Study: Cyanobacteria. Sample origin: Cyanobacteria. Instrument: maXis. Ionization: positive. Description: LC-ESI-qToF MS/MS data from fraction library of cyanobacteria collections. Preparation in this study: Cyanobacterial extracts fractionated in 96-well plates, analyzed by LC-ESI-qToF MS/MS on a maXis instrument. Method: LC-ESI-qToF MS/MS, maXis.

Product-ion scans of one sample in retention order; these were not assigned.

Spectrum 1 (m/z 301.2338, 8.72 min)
<peaks>
(123.116, 261),
(135.115, 185),
(162.132, 143),
(181.122, 194),
(188.178, 118),
(239.234, 143),
(240.242, 334),
(257.248, 229),
(258.252, 1000),
(260.257, 156),
(263.237, 112),
(275.247, 153),
(276.258, 134),
(284.166, 134),
(289.163, 124),
(299.301, 156)
</peaks>

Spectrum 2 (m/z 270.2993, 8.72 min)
<peaks>
(121.099, 854),
(152.041, 771),
(158.962, 771),
(159.085, 771),
(230.160, 958),
(268.272, 1000)
</peaks>

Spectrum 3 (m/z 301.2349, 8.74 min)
<peaks>
(103.072, 52),
(107.082, 46),
(109.098, 163),
(110.105, 60),
(117.094, 44),
(121.099, 56),
(123.118, 55),
(124.116, 44),
(125.133, 49),
(137.135, 45),
(154.132, 42),
(170.856, 50),
(174.163, 43),
(177.114, 57),
(181.959, 45),
(184.175, 61),
(187.166, 42),
(205.182, 46),
(215.201, 49),
(219.243, 47),
(232.085, 49),
(239.236, 117),
(240.240, 269),
(241.207, 46),
(242.250, 45),
(243.941, 45),
(256.778, 55),
(257.247, 390),
(258.251, 1000),
(259.217, 55),
(259.254, 146),
(275.255, 126),
(276.263, 295),
(277.262, 43),
(287.241, 44),
(299.261, 57)
</peaks>

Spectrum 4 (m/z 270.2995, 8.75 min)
<peaks>
(103.076, 931),
(144.080, 954),
(158.120, 814),
(160.882, 814),
(207.136, 861),
(243.845, 838),
(256.790, 1000),
(268.106, 814),
(268.152, 838)
</peaks>

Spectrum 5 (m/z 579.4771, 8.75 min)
<peaks>
(127.062, 64),
(191.022, 61),
(207.044, 56),
(221.145, 93),
(239.085, 61),
(273.108, 74),
(291.221, 79),
(295.317, 81),
(301.210, 1000),
(302.216, 143),
(303.210, 77),
(311.293, 58),
(331.191, 64),
(333.069, 64),
(334.258, 77),
(350.220, 56),
(380.248, 60),
(397.253, 58),
(401.162, 56),
(477.307, 63),
(492.297, 56),
(497.170, 98),
(510.328, 71),
(516.275, 60),
(536.773, 69),
(558.342, 60),
(573.423, 61),
(576.283, 68),
(576.348, 71),
(576.402, 53),
(577.291, 61),
(577.347, 72),
(577.400, 69)
</peaks>

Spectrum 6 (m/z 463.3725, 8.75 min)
<peaks>
(111.119, 566),
(122.111, 590),
(141.161, 494),
(151.035, 711),
(166.165, 530),
(177.093, 434),
(185.113, 422),
(187.063, 675),
(209.077, 506),
(219.087, 554),
(261.194, 542),
(275.167, 879),
(281.238, 446),
(295.195, 518),
(317.203, 590),
(332.138, 458),
(334.156, 506),
(351.174, 458),
(359.219, 458),
(374.203, 506),
(382.141, 422),
(387.322, 1000),
(391.345, 422),
(423.261, 952),
(425.159, 446),
(427.314, 409),
(427.357, 422),
(445.329, 337),
(446.339, 759),
(461.250, 614),
(461.329, 759),
(461.370, 434)
</peaks>

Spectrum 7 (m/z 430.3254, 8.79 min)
<peaks>
(167.031, 394),
(196.072, 354),
(220.208, 276),
(226.949, 914),
(253.057, 339),
(264.288, 284),
(283.272, 315),
(295.193, 362),
(301.105, 284),
(301.203, 276),
(310.206, 276),
(311.297, 1000),
(318.165, 268),
(331.216, 370),
(352.291, 354),
(354.247, 354),
(366.936, 307),
(367.230, 339),
(385.345, 315),
(386.992, 315),
(392.114, 315),
(427.313, 315),
(427.343, 362),
(428.273, 252)
</peaks>

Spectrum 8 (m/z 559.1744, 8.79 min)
<peaks>
(159.992, 96),
(172.092, 68),
(225.063, 67),
(239.246, 77),
(280.892, 96),
(282.069, 92),
(288.916, 74),
(301.211, 1000),
(301.322, 85),
(302.214, 335),
(385.154, 67),
(489.233, 94),
(492.140, 59),
(516.330, 90),
(519.338, 65),
(556.445, 67),
(556.858, 101),
(557.332, 132),
(557.370, 65),
(557.432, 54)
</peaks>

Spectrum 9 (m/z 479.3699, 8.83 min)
<peaks>
(121.093, 175),
(129.990, 175),
(139.037, 147),
(151.034, 299),
(169.103, 191),
(178.060, 347),
(179.067, 1000),
(180.066, 195),
(191.066, 199),
(195.067, 263),
(197.076, 155),
(201.078, 147),
(203.112, 159),
(210.048, 167),
(213.073, 191),
(218.163, 219),
(225.075, 163),
(250.182, 163),
(288.923, 179),
(289.255, 362),
(305.277, 191),
(324.303, 155),
(327.237, 163),
(357.271, 155),
(364.315, 155),
(375.286, 223),
(376.287, 287),
(387.325, 159),
(393.194, 155),
(404.281, 163),
(445.322, 279),
(446.290, 235),
(455.251, 191),
(471.836, 199),
(476.325, 179),
(477.285, 163)
</peaks>

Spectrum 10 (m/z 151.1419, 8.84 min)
<peaks>
(82.909, 178),
(100.014, 178),
(104.050, 142),
(105.058, 419),
(116.974, 194),
(119.072, 273),
(120.081, 332),
(121.086, 146),
(130.963, 142),
(133.065, 210),
(134.098, 348),
(134.984, 202),
(135.105, 1000),
(136.107, 664)
</peaks>

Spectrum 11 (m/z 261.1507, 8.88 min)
<peaks>
(123.012, 575),
(177.957, 699),
(183.024, 603),
(211.009, 658),
(216.151, 520),
(241.077, 480),
(259.074, 1000),
(259.114, 617),
(259.253, 534)
</peaks>

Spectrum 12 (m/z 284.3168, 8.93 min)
<peaks>
(95.083, 857),
(135.120, 875),
(163.154, 982),
(173.169, 643),
(209.183, 732),
(215.908, 1000),
(218.863, 643),
(221.924, 660),
(265.255, 839),
(282.281, 625)
</peaks>

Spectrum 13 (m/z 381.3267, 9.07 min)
<peaks>
(109.107, 945),
(127.114, 1000),
(153.019, 709),
(156.124, 855),
(248.026, 909),
(253.142, 1000),
(293.296, 800),
(304.259, 654),
(339.188, 709),
(340.204, 691),
(341.188, 636),
(346.202, 855),
(363.278, 836),
(365.329, 800),
(374.257, 872),
(378.806, 891),
(379.196, 836),
(379.268, 782)
</peaks>

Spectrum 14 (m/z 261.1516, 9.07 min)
<peaks>
(143.991, 271),
(208.136, 192),
(217.148, 1000),
(227.151, 305),
(238.166, 291),
(244.214, 232),
(259.083, 212),
(259.159, 265)
</peaks>

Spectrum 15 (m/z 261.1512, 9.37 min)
<peaks>
(107.095, 440),
(154.047, 488),
(166.976, 607),
(197.979, 524),
(259.081, 1000),
(259.118, 440),
(259.279, 476)
</peaks>

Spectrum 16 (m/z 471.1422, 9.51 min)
<peaks>
(96.094, 190),
(116.052, 190),
(117.092, 190),
(128.145, 295),
(137.026, 177),
(157.085, 181),
(172.115, 1000),
(195.139, 194),
(200.956, 367),
(226.946, 207),
(246.227, 152),
(265.960, 127),
(288.037, 169),
(305.154, 173),
(314.969, 207),
(370.198, 228),
(405.133, 139),
(431.348, 198),
(446.376, 148),
(463.493, 190),
(468.391, 173),
(469.293, 160),
(469.361, 262)
</peaks>

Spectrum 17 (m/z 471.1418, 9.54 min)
<peaks>
(116.052, 193),
(117.060, 96),
(118.052, 64),
(128.957, 70),
(129.985, 79),
(156.087, 79),
(172.113, 1000),
(173.120, 298),
(174.113, 129),
(193.084, 104),
(200.987, 77),
(213.075, 66),
(220.071, 100),
(265.963, 155),
(268.024, 89),
(268.970, 71),
(271.007, 88),
(286.032, 139),
(288.042, 111),
(290.033, 64),
(320.856, 70),
(358.050, 73),
(416.211, 70),
(432.328, 68),
(454.087, 75),
(468.297, 107),
(468.413, 111),
(468.796, 98),
(469.184, 79),
(469.291, 202),
(469.335, 129),
(469.382, 148)
</peaks>

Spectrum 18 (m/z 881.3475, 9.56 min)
<peaks>
(172.117, 193),
(200.950, 53),
(203.037, 77),
(226.947, 51),
(228.948, 54),
(253.877, 60),
(265.969, 62),
(270.971, 61),
(283.254, 50),
(288.030, 53),
(338.162, 53),
(340.130, 64),
(345.351, 50),
(381.114, 68),
(397.252, 64),
(425.224, 60),
(455.292, 51),
(471.104, 1000),
(472.111, 203),
(473.101, 835),
(474.106, 191),
(475.107, 112),
(476.101, 54),
(589.427, 60),
(606.003, 68),
(608.880, 50),
(634.891, 60),
(676.856, 69),
(761.324, 53),
(793.505, 76),
(815.488, 57),
(877.521, 60),
(878.458, 55),
(879.444, 51),
(879.629, 64),
(879.733, 60)
</peaks>

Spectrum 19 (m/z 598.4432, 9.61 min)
<peaks>
(151.149, 206),
(167.079, 212),
(187.051, 229),
(189.085, 229),
(225.068, 206),
(226.958, 588),
(252.876, 206),
(265.171, 223),
(271.102, 300),
(271.200, 300),
(290.915, 218),
(291.120, 229),
(298.245, 212),
(329.252, 223),
(335.875, 218),
(341.361, 235),
(389.179, 223),
(421.252, 212),
(430.918, 235),
(449.169, 212),
(461.265, 247),
(500.303, 218),
(530.841, 229),
(587.390, 206),
(587.887, 253),
(587.921, 306),
(588.398, 223),
(595.275, 218),
(595.384, 1000),
(595.909, 482),
(596.384, 700),
(596.570, 282),
(596.916, 241)
</peaks>

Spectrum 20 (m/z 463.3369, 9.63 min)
<peaks>
(226.941, 592),
(243.943, 718),
(257.131, 521),
(267.158, 676),
(290.223, 507),
(321.751, 760),
(351.174, 521),
(371.049, 535),
(389.221, 943),
(389.257, 563),
(394.184, 507),
(421.297, 1000),
(422.323, 535),
(425.311, 619),
(460.304, 662),
(460.803, 704),
(461.158, 634),
(461.278, 774),
(461.325, 493),
(461.383, 760)
</peaks>

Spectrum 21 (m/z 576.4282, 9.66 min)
<peaks>
(144.044, 457),
(195.028, 349),
(265.155, 318),
(320.870, 325),
(333.187, 248),
(343.231, 294),
(358.265, 356),
(401.783, 310),
(430.274, 341),
(437.187, 426),
(490.884, 364),
(510.847, 333),
(511.236, 294),
(529.347, 318),
(545.359, 473),
(565.389, 418),
(566.402, 302),
(573.376, 527),
(573.413, 225),
(573.908, 511),
(574.401, 1000)
</peaks>

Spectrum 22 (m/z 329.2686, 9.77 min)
<peaks>
(121.103, 422),
(123.043, 355),
(130.094, 355),
(196.172, 322),
(205.196, 339),
(249.256, 446),
(261.126, 264),
(261.181, 388),
(264.129, 355),
(268.268, 306),
(285.005, 331),
(285.277, 975),
(286.283, 1000),
(295.214, 339),
(303.287, 306),
(309.278, 314),
(327.156, 264),
(327.207, 611)
</peaks>

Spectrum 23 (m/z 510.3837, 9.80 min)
<peaks>
(195.120, 110),
(199.121, 110),
(201.074, 76),
(210.111, 105),
(221.133, 89),
(226.951, 110),
(249.976, 74),
(250.146, 103),
(261.133, 83),
(276.155, 81),
(311.132, 97),
(320.180, 85),
(327.197, 83),
(336.801, 116),
(363.198, 89),
(364.325, 74),
(367.207, 97),
(373.222, 236),
(376.887, 101),
(377.007, 72),
(400.333, 89),
(405.814, 76),
(455.339, 93),
(464.743, 76),
(472.108, 76),
(489.127, 103),
(493.556, 85),
(499.350, 180),
(499.880, 157),
(500.339, 85),
(507.327, 265),
(508.246, 91),
(508.322, 188),
(508.580, 1000)
</peaks>

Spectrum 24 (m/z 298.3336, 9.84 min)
<peaks>
(165.015, 565),
(184.145, 565),
(184.890, 1000),
(214.113, 536),
(215.029, 666),
(263.896, 565),
(269.074, 623),
(296.166, 507)
</peaks>

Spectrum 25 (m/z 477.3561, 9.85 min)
<peaks>
(135.002, 409),
(152.119, 527),
(153.054, 1000),
(166.088, 591),
(175.956, 441),
(180.069, 559),
(253.063, 473),
(270.978, 473),
(317.986, 495),
(329.241, 484),
(351.696, 549),
(376.165, 484),
(387.328, 419),
(411.914, 516),
(413.273, 785),
(421.293, 505),
(441.287, 667),
(464.090, 409),
(475.096, 344),
(475.283, 538),
(475.369, 387)
</peaks>

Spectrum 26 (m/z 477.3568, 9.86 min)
<peaks>
(95.088, 528),
(133.087, 299),
(153.055, 709),
(173.121, 354),
(177.114, 315),
(206.975, 362),
(210.119, 441),
(249.112, 299),
(333.236, 276),
(338.137, 276),
(365.192, 1000),
(391.171, 315),
(392.259, 433),
(396.250, 591),
(397.233, 299),
(413.297, 354),
(415.334, 307),
(419.294, 284),
(422.810, 394),
(435.358, 339),
(441.764, 307),
(452.820, 378),
(459.279, 354),
(459.800, 323),
(460.303, 244),
(462.972, 276),
(474.122, 323),
(474.315, 685),
(474.791, 433),
(475.096, 764),
(475.317, 315),
(475.346, 858)
</peaks>

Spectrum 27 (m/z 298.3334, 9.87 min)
<peaks>
(174.092, 912),
(184.892, 1000),
(233.895, 772),
(243.015, 789),
(283.180, 859),
(296.296, 631)
</peaks>

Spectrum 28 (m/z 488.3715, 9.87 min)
<peaks>
(188.084, 457),
(216.924, 531),
(232.124, 642),
(235.135, 494),
(254.144, 728),
(275.111, 630),
(283.264, 543),
(286.903, 445),
(287.109, 519),
(310.191, 593),
(312.161, 531),
(337.143, 346),
(342.373, 568),
(352.891, 642),
(429.370, 494),
(449.219, 519),
(455.759, 519),
(457.358, 568),
(468.504, 469),
(471.174, 445),
(477.337, 901),
(485.283, 1000),
(485.359, 506),
(485.796, 704)
</peaks>

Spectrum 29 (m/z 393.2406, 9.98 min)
<peaks>
(107.091, 893),
(125.057, 621),
(149.026, 666),
(153.056, 621),
(153.076, 772),
(161.129, 561),
(167.031, 742),
(211.909, 591),
(226.955, 1000),
(239.061, 606),
(257.020, 666),
(259.957, 666),
(283.194, 636),
(310.841, 575),
(329.234, 561),
(347.217, 530),
(350.354, 682),
(362.182, 651),
(390.090, 682),
(391.105, 682),
(391.211, 561)
</peaks>

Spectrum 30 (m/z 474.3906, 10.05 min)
<peaks>
(116.050, 536),
(147.059, 391),
(171.064, 400),
(172.115, 346),
(200.956, 1000),
(208.099, 346),
(239.116, 336),
(249.074, 409),
(269.992, 327),
(270.022, 436),
(270.149, 482),
(270.971, 400),
(281.058, 354),
(297.994, 327),
(305.123, 382),
(361.145, 400),
(362.237, 273),
(409.237, 318),
(419.229, 336),
(428.373, 400),
(433.823, 346),
(441.253, 409),
(453.108, 600),
(459.276, 618),
(471.108, 446),
(471.157, 391),
(471.289, 454),
(471.772, 373),
(472.102, 354),
(472.350, 491),
(472.393, 327)
</peaks>

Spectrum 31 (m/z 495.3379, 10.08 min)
<peaks>
(90.975, 203),
(158.964, 407),
(158.984, 225),
(199.062, 253),
(199.084, 203),
(210.114, 214),
(226.949, 1000),
(241.173, 231),
(242.280, 258),
(257.147, 225),
(274.807, 192),
(299.890, 209),
(300.731, 236),
(310.826, 220),
(354.804, 319),
(358.148, 192),
(360.325, 203),
(362.919, 566),
(414.269, 676),
(422.278, 253),
(430.914, 484),
(437.233, 187),
(441.379, 209),
(455.110, 302),
(458.125, 209),
(476.321, 209),
(493.250, 308),
(493.318, 269),
(493.376, 247)
</peaks>

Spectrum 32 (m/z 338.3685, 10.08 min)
<peaks>
(83.054, 132),
(93.071, 119),
(95.089, 143),
(109.102, 116),
(111.080, 127),
(111.115, 135),
(121.101, 119),
(125.097, 156),
(128.106, 178),
(128.143, 167),
(135.115, 218),
(142.118, 162),
(148.188, 173),
(149.129, 237),
(156.138, 121),
(163.151, 148),
(163.185, 205),
(170.193, 137),
(184.164, 132),
(195.208, 137),
(205.187, 156),
(212.197, 135),
(225.226, 119),
(226.219, 119),
(227.215, 129),
(237.221, 127),
(240.233, 205),
(254.246, 154),
(265.246, 159),
(270.280, 154),
(275.269, 116),
(283.284, 127),
(296.330, 137),
(303.303, 677),
(304.311, 127),
(321.316, 1000)
</peaks>

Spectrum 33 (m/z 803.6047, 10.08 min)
<peaks>
(301.141, 121),
(413.266, 1000),
(414.268, 296),
(415.271, 27),
(416.279, 23)
</peaks>

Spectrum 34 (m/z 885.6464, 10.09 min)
<peaks>
(163.080, 46),
(165.010, 41),
(189.019, 56),
(226.950, 132),
(239.966, 44),
(252.870, 45),
(265.966, 47),
(286.175, 46),
(295.197, 41),
(359.875, 44),
(362.921, 48),
(363.171, 44),
(413.266, 329),
(414.270, 134),
(415.271, 74),
(418.948, 59),
(431.306, 44),
(431.910, 48),
(469.939, 43),
(479.224, 53),
(494.024, 45),
(494.569, 113),
(495.296, 1000),
(495.436, 62),
(495.551, 41),
(495.605, 63),
(496.302, 541),
(497.301, 70),
(524.824, 51),
(546.154, 43),
(550.581, 45),
(685.478, 52),
(746.913, 41),
(869.246, 40),
(881.758, 43),
(882.619, 74)
</peaks>

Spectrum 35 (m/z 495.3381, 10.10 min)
<peaks>
(107.084, 248),
(127.111, 201),
(157.083, 180),
(158.961, 521),
(164.106, 201),
(184.883, 191),
(202.865, 191),
(217.120, 289),
(226.951, 1000),
(231.085, 237),
(242.280, 180),
(252.870, 191),
(273.243, 294),
(283.147, 248),
(288.920, 201),
(294.936, 206),
(297.160, 191),
(349.159, 196),
(353.116, 227),
(360.317, 186),
(361.330, 232),
(362.923, 180),
(385.235, 196),
(421.301, 217),
(428.880, 206),
(455.300, 222),
(492.349, 289),
(492.796, 196),
(493.257, 211)
</peaks>

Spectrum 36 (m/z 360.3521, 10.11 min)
<peaks>
(90.979, 234),
(129.985, 216),
(156.184, 310),
(158.963, 701),
(183.029, 240),
(195.058, 222),
(226.951, 1000),
(267.269, 246),
(320.293, 240),
(358.233, 526)
</peaks>

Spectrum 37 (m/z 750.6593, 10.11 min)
<peaks>
(107.965, 32),
(189.016, 75),
(203.123, 33),
(226.961, 32),
(233.089, 38),
(284.126, 52),
(301.143, 106),
(302.141, 26),
(337.233, 46),
(349.274, 38),
(353.265, 31),
(360.332, 43),
(362.927, 36),
(363.308, 31),
(373.302, 42),
(379.228, 33),
(391.274, 37),
(399.863, 30),
(413.265, 1000),
(414.271, 241),
(415.272, 182),
(416.268, 34),
(430.926, 41),
(431.261, 35),
(438.186, 47),
(567.644, 49),
(685.441, 35),
(709.385, 83),
(710.385, 36),
(715.435, 35),
(747.430, 35),
(747.794, 36),
(748.441, 24)
</peaks>

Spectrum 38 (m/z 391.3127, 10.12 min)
<peaks>
(149.023, 1000),
(150.021, 69),
(167.036, 105),
(211.246, 76),
(222.134, 97),
(233.147, 80),
(251.126, 75),
(253.063, 97),
(279.156, 110),
(280.155, 65),
(295.936, 106),
(301.125, 80),
(330.926, 76),
(343.213, 99),
(343.822, 73),
(349.271, 65),
(372.232, 62),
(387.332, 80),
(389.144, 93),
(389.174, 146),
(389.256, 134)
</peaks>

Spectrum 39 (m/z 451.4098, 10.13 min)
<peaks>
(95.083, 166),
(103.959, 149),
(121.101, 216),
(149.023, 195),
(157.982, 158),
(177.109, 174),
(185.124, 220),
(242.055, 153),
(277.211, 187),
(286.873, 191),
(302.141, 158),
(359.114, 203),
(364.804, 153),
(365.124, 162),
(372.162, 187),
(382.304, 332),
(386.686, 274),
(391.164, 158),
(391.278, 166),
(407.199, 158),
(413.261, 448),
(413.336, 1000),
(414.344, 183),
(424.855, 183),
(426.099, 178),
(448.257, 162),
(448.301, 245),
(449.232, 228),
(449.305, 162),
(449.417, 137)
</peaks>

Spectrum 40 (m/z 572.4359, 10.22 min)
<peaks>
(127.064, 201),
(147.113, 206),
(158.962, 225),
(163.116, 187),
(173.077, 249),
(175.110, 321),
(202.123, 282),
(203.124, 234),
(220.138, 263),
(221.120, 268),
(227.133, 239),
(245.223, 201),
(248.128, 206),
(249.132, 397),
(266.135, 225),
(330.123, 282),
(336.938, 210),
(357.069, 210),
(361.164, 215),
(398.233, 220),
(400.247, 268),
(403.133, 273),
(422.892, 210),
(433.007, 191),
(439.137, 225),
(439.287, 215),
(451.771, 206),
(460.266, 268),
(512.371, 335),
(513.370, 210),
(541.343, 191),
(563.409, 206),
(569.315, 1000),
(569.403, 536),
(570.319, 741),
(570.411, 388)
</peaks>
